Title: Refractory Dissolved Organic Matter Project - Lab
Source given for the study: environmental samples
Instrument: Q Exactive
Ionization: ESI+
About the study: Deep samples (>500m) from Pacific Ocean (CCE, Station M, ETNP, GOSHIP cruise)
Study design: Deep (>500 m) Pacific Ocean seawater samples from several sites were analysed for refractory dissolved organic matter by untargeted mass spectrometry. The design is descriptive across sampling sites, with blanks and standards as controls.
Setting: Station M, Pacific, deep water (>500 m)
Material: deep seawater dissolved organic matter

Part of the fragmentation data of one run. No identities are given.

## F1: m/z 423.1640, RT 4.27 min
271.0926   22 | 285.1125   27 | 299.1276   24 | 303.1261   20 | 309.1125   21 | 313.1081   20 | 317.1048   31 | 317.1406   27 | 327.1225   33 | 331.1254   33 | 335.1180   21 | 341.1386   25 | 345.1011   20 | 345.1389   43 | 349.1392   41 | 359.1185   20 | 359.1541   27 | 361.1263   26 | 363.1562   55 | 373.1380   33 | 377.1293   27 | 377.1724   37 | 379.1360   34 | 387.1432   28 | 391.1085   23 | 391.1505   100 | 405.1192   29 | 405.1621   65

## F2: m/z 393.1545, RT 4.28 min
227.1057   6 | 243.1011   7 | 245.1151   6 | 255.1005   9 | 259.0954   6 | 259.1311   6 | 269.1167   8 | 273.0733   5 | 273.1101   10 | 283.1311   6 | 287.0930   8 | 287.1291   12 | 297.1131   9 | 301.1106   6 | 301.1457   8 | 311.1295   6 | 315.1260   14 | 319.1265   8 | 329.1404   13 | 333.1013   6 | 333.1410   16 | 343.1237   8 | 347.1556   14 | 357.1367   10 | 361.1401   22 | 375.1523   23 | 375.1997   6 | 393.1592   100

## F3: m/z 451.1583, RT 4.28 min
283.1330   3 | 285.1122   4 | 299.1267   4 | 309.1125   3 | 313.1067   5 | 327.1237   4 | 341.1026   4 | 341.1401   3 | 345.1362   6 | 355.1187   4 | 359.1171   7 | 373.1314   7 | 377.1326   6 | 377.1719   4 | 387.1500   4 | 389.1583   5 | 391.1487   8 | 401.1293   5 | 401.1700   3 | 405.1615   8 | 407.1244   5 | 407.1709   5 | 415.1451   4 | 419.1410   14 | 419.1932   5 | 433.1507   14 | 433.2070   6 | 451.1639   100

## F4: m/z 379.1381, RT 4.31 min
227.1054   5 | 231.1005   5 | 241.1206   4 | 255.1020   5 | 259.0935   6 | 259.1310   5 | 269.1155   4 | 273.1089   8 | 283.0946   5 | 287.0935   5 | 287.1277   7 | 301.1089   9 | 301.1449   7 | 305.1077   5 | 305.1442   6 | 315.1238   8 | 315.1588   4 | 319.1254   12 | 319.1616   5 | 329.1018   5 | 333.1367   12 | 343.1224   5 | 343.1501   5 | 347.1259   15 | 347.1552   13 | 361.1320   16 | 361.1741   13 | 379.1397   100

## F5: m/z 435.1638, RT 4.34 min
269.1170   27 | 283.0960   23 | 283.1344   24 | 285.1102   25 | 297.1130   31 | 301.1085   24 | 311.0919   26 | 311.1288   23 | 315.1261   30 | 329.1024   27 | 329.1396   44 | 339.1242   33 | 343.1203   25 | 357.1357   50 | 361.1320   37 | 371.1497   37 | 373.1274   22 | 373.1645   26 | 375.1038   28 | 375.1537   73 | 385.1349   33 | 389.1680   44 | 391.1390   23 | 399.1473   22 | 403.1054   22 | 403.1499   86 | 417.1189   35 | 417.1599   100

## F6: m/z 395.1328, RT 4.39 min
231.1015   6 | 243.1001   8 | 257.1158   6 | 261.1095   6 | 271.0939   9 | 273.1109   7 | 275.0877   7 | 275.1268   8 | 285.1133   7 | 289.1040   11 | 289.1405   6 | 299.0887   6 | 299.1263   6 | 303.1264   7 | 317.1048   12 | 317.1435   9 | 321.1438   6 | 331.1219   10 | 331.1562   7 | 335.1158   10 | 335.1623   7 | 345.1369   7 | 349.1335   8 | 363.1163   11 | 363.1573   18 | 377.1267   12 | 377.1712   16 | 395.1272   100

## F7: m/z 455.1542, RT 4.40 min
127.0388   42 | 153.0540   39 | 247.0966   37 | 289.1085   50 | 299.0919   36 | 303.0880   36 | 305.1049   42 | 313.1081   37 | 317.1054   43 | 331.1216   46 | 334.1292   35 | 335.1258   41 | 349.1378   64 | 359.1172   55 | 362.1254   34 | 363.1139   34 | 363.1558   47 | 376.1420   51 | 377.1356   75 | 377.1758   36 | 381.1343   65 | 391.1486   40 | 395.1511   61 | 405.1351   53 | 419.1440   42 | 422.1467   42 | 423.1412   79 | 437.1526   100

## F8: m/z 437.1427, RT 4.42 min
60.0559   5 | 197.1315   4 | 225.1266   4 | 239.1440   3 | 257.1530   5 | 267.1387   3 | 271.1683   4 | 285.1137   3 | 285.1481   5 | 299.1661   5 | 331.1578   3 | 341.1420   3 | 345.1411   3 | 359.1156   3 | 359.1587   3 | 363.1572   4 | 373.1257   4 | 375.1404   4 | 377.1303   6 | 377.1751   4 | 387.1552   3 | 391.1387   3 | 393.1516   4 | 405.1220   5 | 405.1687   7 | 419.1402   8 | 419.1863   7 | 437.1378   100

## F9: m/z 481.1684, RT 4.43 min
179.0695   38 | 297.1126   35 | 299.1287   42 | 315.1252   39 | 325.1057   52 | 329.1043   46 | 339.1238   43 | 343.1222   49 | 353.1397   38 | 357.1367   49 | 371.1122   57 | 375.1495   36 | 385.1267   55 | 389.1335   44 | 389.1665   38 | 403.1473   75 | 407.1406   40 | 419.1729   49 | 421.1557   59 | 431.1386   78 | 435.1765   64 | 437.1794   39 | 445.1559   38 | 449.1091   36 | 449.1476   79 | 449.1963   49 | 463.1585   100 | 463.2102   61

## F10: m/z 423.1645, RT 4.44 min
255.1013   6 | 257.1158   6 | 259.0947   6 | 299.0940   6 | 299.1256   8 | 313.1088   5 | 317.1016   6 | 317.1402   6 | 327.1234   6 | 331.1221   7 | 345.0975   6 | 345.1371   10 | 349.1397   9 | 359.1170   5 | 359.1501   7 | 361.1244   7 | 361.1572   6 | 363.1133   6 | 363.1538   15 | 373.1347   10 | 377.1668   9 | 379.1354   9 | 387.1396   6 | 391.1058   6 | 391.1501   21 | 405.1181   7 | 405.1604   17 | 423.1706   100

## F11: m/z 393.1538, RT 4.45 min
227.1054   8 | 241.1216   7 | 243.1007   7 | 255.1009   7 | 259.0952   7 | 269.1167   10 | 273.1093   10 | 283.1311   6 | 287.0894   7 | 287.1264   12 | 297.1113   8 | 301.1072   8 | 301.1406   8 | 311.1271   6 | 315.1233   16 | 319.1216   7 | 329.1034   7 | 329.1385   13 | 333.0980   7 | 333.1382   14 | 343.1206   9 | 347.1127   6 | 347.1516   15 | 357.1303   7 | 361.0942   6 | 361.1378   23 | 375.1484   22 | 393.1557   100

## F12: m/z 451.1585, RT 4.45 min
267.1008   3 | 283.1323   3 | 285.1118   4 | 299.1260   4 | 309.1106   3 | 313.1084   4 | 327.1235   5 | 331.1155   4 | 345.1339   5 | 355.1186   5 | 359.1166   5 | 373.1299   8 | 377.1310   5 | 377.1718   3 | 387.1481   4 | 389.1584   5 | 390.1573   3 | 391.1440   6 | 401.1258   5 | 405.1592   6 | 407.1311   3 | 407.1708   3 | 415.1439   3 | 419.1385   11 | 419.1924   5 | 433.1489   12 | 433.2087   4 | 451.1617   100

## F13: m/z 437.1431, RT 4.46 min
60.0559   4 | 257.1531   5 | 271.0947   4 | 303.1242   4 | 313.1081   4 | 313.1444   4 | 317.1048   4 | 327.1244   4 | 331.1205   5 | 341.1019   4 | 341.1343   4 | 345.1401   5 | 359.1113   4 | 359.1570   5 | 363.1580   5 | 373.1350   4 | 373.1697   4 | 375.1389   4 | 377.1222   6 | 377.1691   4 | 387.1562   5 | 391.1376   4 | 393.1564   4 | 405.1256   5 | 405.1669   9 | 419.1281   9 | 419.1831   9 | 437.1373   100

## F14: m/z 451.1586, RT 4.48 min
231.1022   3 | 269.1172   4 | 271.0977   3 | 303.1256   3 | 313.1091   4 | 315.1245   3 | 327.1244   5 | 331.1219   3 | 345.1322   6 | 355.1166   5 | 359.1131   4 | 359.1541   3 | 373.1346   7 | 377.1303   4 | 377.1736   3 | 387.1494   4 | 389.1587   6 | 391.1459   6 | 401.1269   4 | 405.1598   5 | 407.1267   4 | 407.1746   3 | 415.1465   3 | 419.1376   11 | 419.1932   5 | 433.1475   9 | 433.2056   6 | 451.1614   100

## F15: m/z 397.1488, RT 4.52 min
167.0706   31 | 231.1019   58 | 241.0869   36 | 245.0816   33 | 245.1162   37 | 249.1127   33 | 259.0951   54 | 273.1105   68 | 283.0968   35 | 287.0880   48 | 291.1185   59 | 295.0978   31 | 301.1091   72 | 305.1078   41 | 315.1226   37 | 319.1152   69 | 323.1246   44 | 323.1627   34 | 333.1348   56 | 337.1388   84 | 347.1115   46 | 351.1554   50 | 361.1262   41 | 365.1368   100 | 365.1752   33 | 369.1711   36 | 379.1478   84 | 379.1890   35

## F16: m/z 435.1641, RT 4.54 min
269.1155   4 | 285.1137   4 | 297.1129   6 | 301.1086   4 | 311.1294   6 | 315.1223   7 | 325.1057   4 | 329.1039   5 | 329.1405   7 | 339.1241   6 | 343.1173   4 | 343.1568   5 | 353.1391   4 | 357.1366   10 | 361.1340   6 | 371.1508   7 | 373.1672   5 | 375.1077   4 | 375.1492   9 | 385.1340   5 | 389.1172   4 | 389.1621   8 | 391.1335   5 | 399.1402   5 | 403.1505   13 | 417.1572   15 | 417.2014   5 | 435.1704   100

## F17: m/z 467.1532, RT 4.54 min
153.0538   2 | 193.0851   2 | 255.1019   2 | 299.1298   2 | 311.1291   2 | 315.1251   3 | 325.1077   3 | 325.1450   2 | 343.1233   2 | 371.1155   3 | 389.1293   4 | 389.1714   3 | 393.1292   3 | 393.1674   3 | 403.1482   2 | 405.1538   5 | 406.1545   2 | 407.1458   4 | 407.1834   3 | 417.1243   2 | 417.1695   3 | 421.1548   4 | 423.1657   4 | 435.1383   4 | 435.1780   4 | 449.1469   6 | 449.1934   6 | 467.1494   100

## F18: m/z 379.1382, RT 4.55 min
213.0899   4 | 227.1060   5 | 231.0998   5 | 241.0852   4 | 241.1207   4 | 245.0806   4 | 245.1149   5 | 255.1007   5 | 259.0953   6 | 273.1106   11 | 283.1320   4 | 287.0904   5 | 287.1294   9 | 291.1263   4 | 301.1056   9 | 301.1456   6 | 315.1248   9 | 315.1603   5 | 319.1184   8 | 319.1623   5 | 329.1067   4 | 333.1381   10 | 343.1560   6 | 347.1226   10 | 347.1619   13 | 361.1274   14 | 361.1739   9 | 379.1413   100

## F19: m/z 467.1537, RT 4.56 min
254.1399   4 | 329.1036   3 | 375.1154   4 | 389.1316   3 | 389.1729   4 | 407.1477   4 | 417.1266   3 | 417.1630   4 | 423.1638   5 | 435.1389   7 | 435.1777   4 | 449.1373   7 | 449.1988   6 | 467.1483   100

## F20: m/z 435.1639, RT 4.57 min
227.1055   4 | 269.1181   4 | 285.1459   4 | 297.1125   6 | 301.1417   4 | 311.1286   8 | 315.1257   6 | 327.1605   4 | 329.1035   5 | 329.1405   8 | 339.1242   7 | 343.1166   5 | 343.1554   5 | 353.1384   4 | 357.1377   10 | 361.1316   6 | 371.1521   7 | 373.1617   6 | 375.1482   10 | 385.1321   5 | 389.1176   4 | 389.1643   8 | 399.1415   4 | 403.1474   15 | 417.1176   4 | 417.1558   14 | 417.1989   4 | 435.1692   100

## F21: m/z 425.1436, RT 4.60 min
217.0855   43 | 241.1205   61 | 259.0962   44 | 259.1326   44 | 283.1329   43 | 287.0895   61 | 287.1279   52 | 301.1043   62 | 305.0983   49 | 315.0878   44 | 319.1165   59 | 329.1023   66 | 329.1396   60 | 333.1415   43 | 347.1106   100 | 347.1500   53 | 351.1625   56 | 361.1299   50 | 363.1381   66 | 365.1306   55 | 365.1794   54 | 375.1134   42 | 379.1434   54 | 381.1553   47 | 393.1184   82 | 393.1707   94 | 407.1384   77 | 407.1897   77

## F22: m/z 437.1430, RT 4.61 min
243.1011   3 | 255.1030   3 | 271.0960   3 | 299.1295   4 | 313.1089   4 | 313.1376   4 | 331.1205   5 | 341.1413   4 | 345.1410   5 | 359.1124   6 | 359.1490   5 | 363.1150   3 | 363.1562   3 | 373.1355   4 | 373.1740   3 | 375.1399   5 | 377.1210   7 | 377.1737   4 | 387.1574   5 | 391.1353   4 | 391.1888   4 | 393.1476   4 | 401.1653   3 | 405.1176   6 | 405.1679   9 | 419.1257   7 | 419.1800   8 | 437.1370   100

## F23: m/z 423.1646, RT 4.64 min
229.1209   5 | 257.0801   6 | 257.1164   5 | 271.0948   5 | 285.1143   7 | 289.1048   5 | 299.1291   7 | 303.1259   6 | 313.1104   6 | 313.1448   6 | 317.1052   6 | 317.1411   7 | 327.1254   8 | 331.1236   7 | 341.1416   5 | 345.1382   15 | 349.1372   8 | 355.1191   5 | 359.1530   7 | 363.1124   6 | 363.1537   11 | 373.1314   8 | 377.1649   7 | 379.1331   6 | 387.1430   5 | 391.1508   16 | 405.1578   20 | 423.1698   100

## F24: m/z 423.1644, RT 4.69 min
243.1014   6 | 257.1168   6 | 271.1334   7 | 285.1113   8 | 285.1458   6 | 289.1433   6 | 299.1276   9 | 303.1243   7 | 313.1075   6 | 313.1429   7 | 317.1031   7 | 317.1397   10 | 327.1201   11 | 331.1195   9 | 331.1476   7 | 341.1396   7 | 345.1363   15 | 349.1351   7 | 359.1513   7 | 361.1259   7 | 363.1521   11 | 373.1306   10 | 377.1637   10 | 379.1344   8 | 387.1419   7 | 391.1488   15 | 405.1553   15 | 423.1693   100

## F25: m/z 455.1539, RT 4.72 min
191.1055   54 | 231.0995   50 | 245.1148   51 | 271.0942   54 | 285.1104   69 | 299.1269   57 | 317.0998   87 | 331.1222   62 | 341.1362   55 | 345.0969   71 | 345.1360   56 | 349.1327   57 | 359.1120   63 | 359.1505   51 | 363.1200   63 | 377.1192   94 | 380.1354   54 | 391.1500   65 | 393.1522   58 | 395.1438   75 | 405.1271   52 | 405.1673   59 | 409.1519   53 | 411.1712   65 | 423.1271   86 | 423.1777   57 | 437.1372   99 | 437.1936   100

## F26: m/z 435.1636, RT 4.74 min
269.1152   4 | 283.1331   4 | 297.1120   4 | 301.1106   4 | 301.1362   4 | 311.1271   6 | 315.1237   6 | 325.1072   4 | 325.1404   4 | 329.1030   4 | 329.1389   8 | 339.1230   5 | 343.1172   5 | 343.1574   5 | 357.1356   11 | 361.1313   5 | 371.1514   5 | 373.1637   5 | 375.1041   4 | 375.1477   8 | 385.1324   5 | 389.1651   7 | 391.1331   5 | 399.1418   4 | 403.1438   9 | 417.1545   10 | 417.2056   5 | 435.1679   100

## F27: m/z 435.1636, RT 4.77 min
269.1165   4 | 283.0968   3 | 283.1318   4 | 297.1117   5 | 301.1013   4 | 311.0926   3 | 311.1277   5 | 315.1240   6 | 329.1385   8 | 339.1236   6 | 343.1169   4 | 343.1522   5 | 353.1421   4 | 357.0974   3 | 357.1367   9 | 361.1321   6 | 371.1500   4 | 373.1616   4 | 375.1091   4 | 375.1503   9 | 385.1301   4 | 389.1604   6 | 391.1323   5 | 399.1390   4 | 403.1441   11 | 417.1523   10 | 417.2072   5 | 435.1675   100

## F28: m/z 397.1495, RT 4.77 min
189.0903   39 | 203.1058   43 | 205.0853   41 | 227.1053   43 | 231.1006   58 | 241.0836   38 | 243.1001   39 | 245.1162   50 | 257.1150   39 | 259.0950   61 | 273.1104   93 | 277.1017   44 | 287.0901   44 | 287.1261   58 | 291.1197   55 | 301.1056   85 | 301.1416   40 | 305.0995   50 | 319.1151   100 | 323.1232   48 | 333.1311   43 | 337.1433   67 | 347.1075   46 | 351.1602   78 | 361.1278   48 | 365.1353   61 | 369.1326   47 | 379.1321   64

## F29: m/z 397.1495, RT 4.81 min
201.0903   40 | 217.0855   47 | 219.1003   41 | 227.1063   41 | 231.1000   64 | 245.0811   45 | 245.1165   63 | 249.1086   41 | 259.0957   88 | 273.1100   70 | 277.1064   40 | 287.0887   52 | 287.1273   46 | 291.1201   65 | 301.1061   88 | 301.1419   43 | 305.0992   48 | 315.1214   41 | 319.1154   100 | 323.1238   40 | 333.1365   42 | 337.1336   99 | 347.1171   40 | 351.1493   62 | 365.1366   68 | 365.1732   40 | 379.1346   71 | 379.1833   39

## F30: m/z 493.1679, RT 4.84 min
153.0538   3 | 165.0898   3 | 301.1064   3 | 313.1435   3 | 323.1274   3 | 325.1048   3 | 327.1218   3 | 355.1183   5 | 369.1339   3 | 369.1711   3 | 373.1321   3 | 383.1495   4 | 387.1430   5 | 397.1299   4 | 401.1638   3 | 415.1387   5 | 419.1414   3 | 429.1624   4 | 431.1685   4 | 433.1553   3 | 443.1344   4 | 447.1664   4 | 449.1788   4 | 461.1455   7 | 461.1956   3 | 475.1551   8 | 475.2158   5 | 493.1690   100
